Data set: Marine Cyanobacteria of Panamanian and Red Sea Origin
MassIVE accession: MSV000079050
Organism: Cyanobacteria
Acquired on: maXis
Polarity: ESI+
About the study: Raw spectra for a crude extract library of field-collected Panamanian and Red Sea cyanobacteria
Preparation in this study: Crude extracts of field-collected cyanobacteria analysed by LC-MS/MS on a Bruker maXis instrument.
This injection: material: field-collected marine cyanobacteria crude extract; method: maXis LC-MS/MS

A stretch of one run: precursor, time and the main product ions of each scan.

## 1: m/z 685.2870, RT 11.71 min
145.043	5
212.129	7
484.219	5
493.179	4
510.207	5
519.196	16
520.181	4
521.187	5
530.228	4
538.205	4
549.205	7
551.208	5
555.214	10
556.217	4
565.201	15
566.204	7
567.193	4
569.193	4
575.182	6
583.206	13
584.217	7
585.206	7
586.217	4
593.197	17
594.199	7
595.191	6
596.193	5
625.223	38
626.225	23
627.219	12
628.223	6
642.224	4
643.226	6
682.491	4
683.494	4
685.280	100

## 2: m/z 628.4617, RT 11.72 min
105.071	4
133.082	5
146.121	4
159.113	5
171.063	6
212.816	4
227.191	4
282.161	4
313.278	5
314.287	3
344.221	34
359.204	4
375.220	5
404.240	11
476.354	20
477.359	6
478.361	5
479.374	4
486.348	4
520.285	3
522.324	5
522.392	26
523.392	12
525.401	5
537.383	3
568.431	7
569.431	7
582.417	15
583.417	5
610.493	5
611.499	5
612.494	4
625.463	3
625.591	3
626.441	3
628.456	100

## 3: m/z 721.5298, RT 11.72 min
93.072	3
118.123	2
161.126	2
165.123	2
174.107	3
175.145	2
184.075	7
200.127	2
226.144	4
227.203	3
236.136	3
248.124	4
260.149	3
264.272	3
265.163	3
265.272	4
280.191	3
331.184	2
379.226	5
439.243	2
440.230	2
471.163	3
497.263	6
498.264	3
663.496	5
685.415	2
717.549	7
717.689	3
718.395	3
718.481	3
718.552	10
718.911	3
719.208	4
719.333	3
719.512	8
721.525	100

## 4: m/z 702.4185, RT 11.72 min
107.088	6
147.041	6
152.060	7
153.086	6
154.122	8
169.127	6
171.121	7
183.116	7
212.248	6
222.111	19
225.070	10
226.144	51
227.192	6
229.084	6
313.269	7
360.292	8
369.243	8
424.189	33
425.185	10
426.184	18
427.183	8
476.318	6
490.237	6
503.287	11
505.282	9
524.289	6
543.474	7
566.427	18
573.402	6
626.448	10
627.443	7
658.425	8
699.555	10
700.586	12
700.652	9
702.414	100

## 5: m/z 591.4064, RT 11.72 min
147.119	6
311.298	5
337.164	5
355.120	5
441.972	4
452.351	4
463.298	7
555.423	8
572.488	4
588.457	6
589.324	5
589.444	100
591.399	72

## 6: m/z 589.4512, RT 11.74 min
133.064	3
156.080	2
163.153	3
168.072	3
193.048	2
193.117	2
195.069	3
207.067	3
211.063	3
240.144	3
243.124	2
257.185	2
261.157	3
264.150	3
264.269	6
273.217	4
302.139	3
303.168	2
307.119	5
336.193	3
337.153	6
383.209	3
399.272	3
479.257	7
528.480	2
556.510	3
570.500	2
571.511	2
572.506	7
574.499	2
586.350	4
586.441	3
587.442	8
589.444	100

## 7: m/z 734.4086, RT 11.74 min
135.080	6
152.107	6
154.123	8
167.107	6
179.112	4
181.047	9
184.072	27
184.134	6
185.070	6
209.086	10
212.125	8
234.110	20
235.058	5
253.071	13
271.051	7
271.084	8
383.207	7
480.185	11
482.180	5
495.330	8
523.276	11
524.282	11
525.278	5
572.360	5
712.463	4
713.469	8
714.458	5
716.569	5
730.502	8
731.440	5
731.526	14
731.624	5
732.403	6
732.448	5
732.550	17
734.399	100

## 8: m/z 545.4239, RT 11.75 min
100.077	8
164.044	6
237.150	10
293.136	10
302.147	4
320.160	4
407.425	4
408.427	8
418.286	6
439.335	6
511.399	7
532.412	5
542.378	8
542.423	8
543.413	12
545.419	100

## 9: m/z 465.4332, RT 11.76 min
123.084	2
175.116	3
227.140	2
250.249	5
365.152	3
403.375	4
404.375	2
420.306	3
427.287	5
447.408	4
462.319	3
463.296	2
463.372	2
465.429	100

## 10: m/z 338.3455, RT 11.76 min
95.088	4
97.099	9
111.083	5
114.090	5
128.105	8
138.063	5
139.147	6
163.154	11
184.174	11
212.205	5
223.207	8
224.125	5
237.233	6
240.236	8
267.273	5
268.262	13
270.277	5
281.151	5
283.166	4
303.305	18
304.308	5
319.301	11
321.315	25
322.296	6
322.319	12
336.325	8
338.341	100

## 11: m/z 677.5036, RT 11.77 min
119.012	2
154.122	2
163.120	2
175.079	2
193.098	2
199.089	1
200.128	4
212.098	1
215.091	2
221.079	2
221.120	2
233.079	2
235.098	1
237.072	3
238.081	3
239.091	6
251.087	2
256.180	2
279.087	7
446.902	1
463.307	2
488.821	1
505.271	4
565.686	2
567.325	2
591.390	2
617.409	1
636.578	2
656.635	2
661.472	2
661.991	2
673.513	2
674.525	3
675.477	6
675.542	3
677.497	100

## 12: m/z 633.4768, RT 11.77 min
141.068	2
142.061	2
155.069	2
158.052	2
165.124	3
169.105	2
170.094	3
171.062	3
200.103	3
215.088	2
230.114	2
243.120	2
313.289	2
314.242	2
347.181	1
354.160	3
378.225	2
381.176	1
421.231	1
428.125	2
466.429	1
507.330	3
517.761	2
545.403	3
617.440	2
619.495	3
629.907	2
630.466	3
630.513	2
630.560	1
631.424	3
631.460	3
631.607	2
633.470	100

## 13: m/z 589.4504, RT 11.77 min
126.953	3
127.036	4
131.089	3
147.120	4
171.055	2
177.087	2
186.084	3
193.114	2
201.124	2
211.060	2
213.075	2
240.724	3
264.272	2
267.130	2
290.246	3
297.219	2
308.272	2
310.139	4
310.185	2
313.271	4
337.160	4
353.241	2
381.262	2
383.204	3
391.198	2
439.269	2
463.308	4
479.260	5
481.270	4
551.453	2
565.284	2
570.487	2
574.523	4
587.371	2
587.428	11
589.445	100

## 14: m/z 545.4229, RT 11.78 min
100.073	8
107.024	3
124.088	3
131.086	4
151.051	3
171.058	6
179.182	3
195.081	3
195.108	4
259.133	4
265.287	3
271.186	4
301.138	6
302.154	3
303.135	3
320.161	3
334.179	3
356.240	3
381.410	3
409.412	3
419.282	10
420.277	3
448.380	3
511.394	13
512.407	3
527.396	3
535.857	3
539.110	4
542.422	8
542.555	4
543.366	5
543.414	11
543.514	5
545.417	100

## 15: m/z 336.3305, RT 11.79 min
95.087	27
111.115	27
135.117	54
224.139	30
227.220	24
235.241	24
240.235	27
248.244	29
256.257	24
303.303	25
321.315	100
334.052	34
334.120	24
334.158	44

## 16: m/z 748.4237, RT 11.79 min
147.112	5
153.093	5
185.078	3
226.144	6
227.128	4
248.126	9
264.266	5
269.061	4
271.053	4
272.106	4
279.163	3
303.234	3
313.282	6
338.187	4
425.348	4
441.306	4
453.332	4
468.165	3
494.196	4
496.181	3
508.196	4
523.277	25
524.279	8
525.275	15
526.293	3
586.373	5
677.479	3
734.550	3
744.384	4
745.439	5
745.498	6
746.497	4
746.543	8
746.667	3
746.720	3
748.417	100

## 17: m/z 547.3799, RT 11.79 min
311.290	9
419.274	7
511.397	8
532.460	5
544.432	4
545.418	100
547.374	81

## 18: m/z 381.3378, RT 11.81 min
56.048	8
109.102	6
121.082	8
175.146	8
209.135	8
210.141	5
227.140	6
283.167	9
338.341	14
363.307	7
379.170	5
379.198	7
381.333	100

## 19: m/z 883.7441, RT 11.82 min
441.294	29
442.300	10
443.445	14
465.427	100
466.430	32
467.434	7

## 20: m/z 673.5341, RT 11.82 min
67.894	36
121.097	59
131.084	29
141.047	29
149.133	28
155.070	32
156.074	30
163.121	28
170.099	34
177.130	32
233.076	43
237.071	64
247.207	47
275.106	33
305.175	39
359.215	38
361.232	33
400.168	46
403.231	48
414.319	28
417.375	35
421.251	46
432.101	33
456.340	29
489.358	30
505.280	43
529.372	38
551.358	40
562.315	28
612.488	35
656.521	43
659.476	28
670.483	46
670.612	40
671.484	100
671.619	37

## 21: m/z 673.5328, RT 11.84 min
121.064	4
129.093	5
133.088	4
135.078	7
155.064	4
165.089	8
166.159	4
175.079	5
179.073	5
200.102	4
215.090	6
245.188	4
248.130	7
278.146	4
294.132	6
295.131	5
303.133	6
335.224	7
359.231	5
391.281	5
392.284	5
412.380	4
421.254	13
470.355	5
483.367	4
529.368	10
532.044	4
591.393	6
610.457	6
655.520	7
656.522	4
656.622	4
670.430	5
671.489	8
671.593	4
673.526	100

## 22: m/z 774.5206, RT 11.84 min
147.082	7
168.085	7
184.073	10
218.035	7
249.112	13
254.142	15
260.107	7
277.107	12
283.261	7
288.156	14
289.151	9
295.116	15
306.175	10
334.167	24
346.168	7
361.137	7
388.783	8
400.248	6
435.207	7
450.151	6
489.236	8
575.156	7
602.360	8
654.474	10
657.433	9
671.470	10
712.474	14
714.482	9
715.472	10
716.501	8
717.455	9
727.450	9
731.553	7
771.578	7
772.492	25
774.512	100

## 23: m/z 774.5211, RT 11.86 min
153.089	17
182.088	16
189.164	23
191.106	18
231.108	22
249.117	21
260.169	23
277.107	26
286.144	17
288.159	24
295.119	70
318.165	24
321.216	17
328.170	18
332.148	21
334.161	72
351.181	20
352.187	25
354.138	19
374.154	31
433.260	24
441.293	41
449.164	19
545.308	21
602.362	21
605.332	19
656.537	16
662.398	25
712.473	29
714.490	41
715.500	59
717.451	19
719.455	18
727.442	37
771.514	37
772.496	100

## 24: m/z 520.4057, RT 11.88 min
121.062	4
149.099	12
151.073	6
173.096	3
176.855	5
177.114	4
190.122	8
191.106	12
192.126	4
194.130	5
208.133	10
209.118	12
219.113	4
220.102	6
232.132	8
232.163	5
250.142	16
251.147	8
254.242	4
271.150	9
278.144	10
279.141	4
296.150	10
337.149	4
408.273	6
477.311	3
478.315	3
504.368	5
506.457	3
517.370	5
520.401	100

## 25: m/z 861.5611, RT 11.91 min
415.175	16
416.180	5
441.299	100
442.303	31
443.304	7
471.239	16
527.301	20
528.305	7
637.303	6
675.355	4
693.364	16
694.368	6
731.417	6
749.428	11
861.557	4

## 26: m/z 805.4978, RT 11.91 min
146.117	19
149.059	12
163.111	37
184.074	84
185.079	13
205.122	16
267.127	13
277.103	9
309.133	10
365.202	11
415.175	63
416.179	14
422.139	8
471.240	44
472.243	22
504.328	9
527.301	100
528.304	16
563.235	12
581.236	24
583.354	9
637.305	40
638.303	23
675.360	24
676.361	9
693.363	31
694.364	11
731.416	19
745.486	9
749.434	11
802.532	12
802.603	18
803.166	9
803.270	9
803.535	9
803.586	15

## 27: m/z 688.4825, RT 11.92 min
159.078	6
177.090	9
189.095	6
205.086	27
206.089	10
207.104	7
223.094	15
233.080	16
234.150	6
251.092	100
252.094	7
269.102	27
270.102	11
290.149	7
325.165	19
364.202	6
373.233	7
430.213	7
432.197	7
437.286	8
459.277	8
460.277	8
519.291	25
520.291	6
571.396	6
574.341	6
576.354	11
579.311	8
628.453	8
631.417	29
632.424	15
685.352	12
685.453	8
686.364	8
686.469	25
688.478	66

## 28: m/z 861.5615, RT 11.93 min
163.112	11
219.173	5
415.176	46
416.178	12
441.298	100
442.302	34
443.303	10
471.238	26
472.239	9
527.299	32
528.303	15
563.227	6
619.291	8
637.301	7
675.352	6
693.364	14
694.367	8
731.416	5
749.426	12
750.428	5
861.551	9

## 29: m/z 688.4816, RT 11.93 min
161.056	5
161.097	5
177.095	5
187.075	15
205.086	39
215.092	5
223.095	20
233.081	31
234.082	5
251.091	100
252.094	19
269.103	44
325.164	8
326.165	8
347.144	7
404.200	7
407.169	8
459.268	7
460.260	6
497.315	8
516.325	12
519.297	21
520.301	7
571.393	10
574.325	5
576.347	9
579.307	11
628.450	5
631.418	27
632.418	8
684.662	7
685.383	6
685.444	10
685.489	10
686.456	26
688.474	55

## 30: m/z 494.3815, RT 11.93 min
61.075	9
114.057	7
121.099	10
126.033	6
130.031	12
152.069	5
153.081	5
181.109	7
186.053	7
227.131	25
331.230	7
350.286	7
350.338	10
362.301	10
368.296	15
370.305	5
396.295	31
397.292	11
397.400	8
398.296	6
448.398	5
474.428	10
491.427	6
494.377	100

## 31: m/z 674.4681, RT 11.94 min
149.094	19
152.111	14
165.092	16
170.120	19
177.115	21
212.132	14
221.118	14
222.157	22
223.102	14
237.173	21
251.088	18
251.148	14
254.138	34
269.101	15
293.178	22
315.203	23
326.168	14
327.167	21
335.214	17
363.317	19
382.221	15
391.282	14
398.169	23
399.367	19
419.157	19
421.334	19
478.335	18
502.321	16
503.298	22
529.384	39
656.627	22
671.497	63
672.356	22
672.449	38
672.521	30
674.467	100

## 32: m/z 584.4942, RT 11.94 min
107.087	41
121.065	31
139.081	53
147.122	60
151.075	51
156.102	49
163.074	40
165.053	40
165.100	56
211.060	55
224.247	35
247.209	37
248.243	41
250.178	32
260.238	44
264.264	49
267.121	32
315.173	26
335.217	59
397.254	51
411.282	28
441.318	100
442.331	59
463.305	65
564.489	35
566.488	56
567.449	35
581.389	27
581.465	29
582.370	37
582.500	35

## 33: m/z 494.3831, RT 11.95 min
96.084	6
99.095	7
114.057	13
116.051	14
121.102	5
123.118	5
126.052	5
129.018	7
130.032	24
132.029	8
140.061	6
149.134	5
152.070	10
153.080	5
156.046	6
166.085	5
186.057	8
227.124	13
275.237	5
350.292	16
351.294	9
353.263	6
362.310	11
363.317	8
368.298	27
369.305	14
378.281	6
390.370	6
396.290	46
397.297	16
434.394	8
437.231	8
479.252	5
492.408	9
492.443	10
494.378	100

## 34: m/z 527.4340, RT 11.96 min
115.961	8
168.071	5
229.105	5
246.141	8
313.331	8
329.216	6
347.221	8
524.477	7
524.533	12
525.290	13
525.350	11
525.513	7
527.428	100

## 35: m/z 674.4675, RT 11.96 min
99.051	13
130.093	15
138.066	10
154.119	15
249.265	15
253.100	10
260.252	14
278.757	18
293.178	28
294.138	20
315.151	11
321.199	10
328.991	14
335.226	11
377.242	10
398.174	10
416.181	9
421.256	9
441.293	10
456.337	17
504.311	12
507.256	14
529.360	16
529.400	12
576.345	13
612.460	15
659.432	12
671.344	12
671.402	16
671.503	35
672.489	22
672.536	53
674.459	100

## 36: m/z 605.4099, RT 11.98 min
105.066	4
111.046	3
145.102	4
157.099	2
161.062	3
163.072	3
179.070	9
180.072	3
192.199	3
197.082	6
207.067	3
225.076	14
226.079	3
233.129	3
251.087	3
264.268	4
265.264	2
299.287	3
313.275	4
321.132	5
349.234	5
377.193	5
381.149	8
433.254	4
489.308	3
493.277	15
494.278	7
495.292	5
546.417	4
585.457	3
587.469	5
588.473	4
602.450	3
603.408	7
603.461	13
605.403	100

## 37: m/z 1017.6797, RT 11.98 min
155.111	4
170.113	6
181.126	4
227.202	10
228.206	4
275.169	4
328.695	5
336.223	6
347.223	4
494.295	5
501.405	4
551.427	4
583.553	5
605.397	10
606.404	6
607.403	4
969.599	5
1013.628	3
1013.689	8
1014.690	9
1015.705	7
1017.668	100

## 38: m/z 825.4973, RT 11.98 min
145.105	10
155.150	10
156.088	10
159.123	8
170.840	10
189.146	10
237.078	9
248.130	10
289.173	10
313.277	12
315.200	13
349.234	7
413.279	7
431.217	10
497.304	7
526.187	7
528.357	8
533.274	8
537.199	12
539.179	7
614.380	10
616.199	8
705.167	7
733.139	10
747.410	9
762.517	7
763.204	10
765.191	18
789.513	100
790.516	29
791.511	13
821.588	9
822.499	28
823.242	25
823.435	12
823.575	18

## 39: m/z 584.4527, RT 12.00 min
118.061	6
118.123	7
122.099	14
133.069	12
151.075	32
152.076	6
155.069	7
159.116	7
161.058	10
179.071	14
180.076	9
184.073	7
197.081	32
207.066	36
208.067	8
225.076	100
226.076	11
227.090	6
229.192	8
281.137	29
291.255	8
299.147	14
331.194	10
337.201	10
375.757	7
411.274	31
441.316	10
467.338	11
525.291	6
530.495	6
531.503	6
546.472	12
564.489	11
565.492	10
582.456	6
584.450	86

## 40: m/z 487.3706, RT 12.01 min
163.156	7
169.049	4
187.060	4
206.152	5
243.123	6
404.747	7
416.284	5
443.314	7
446.313	7
484.351	7
484.382	5
484.501	4
485.339	8
487.367	100
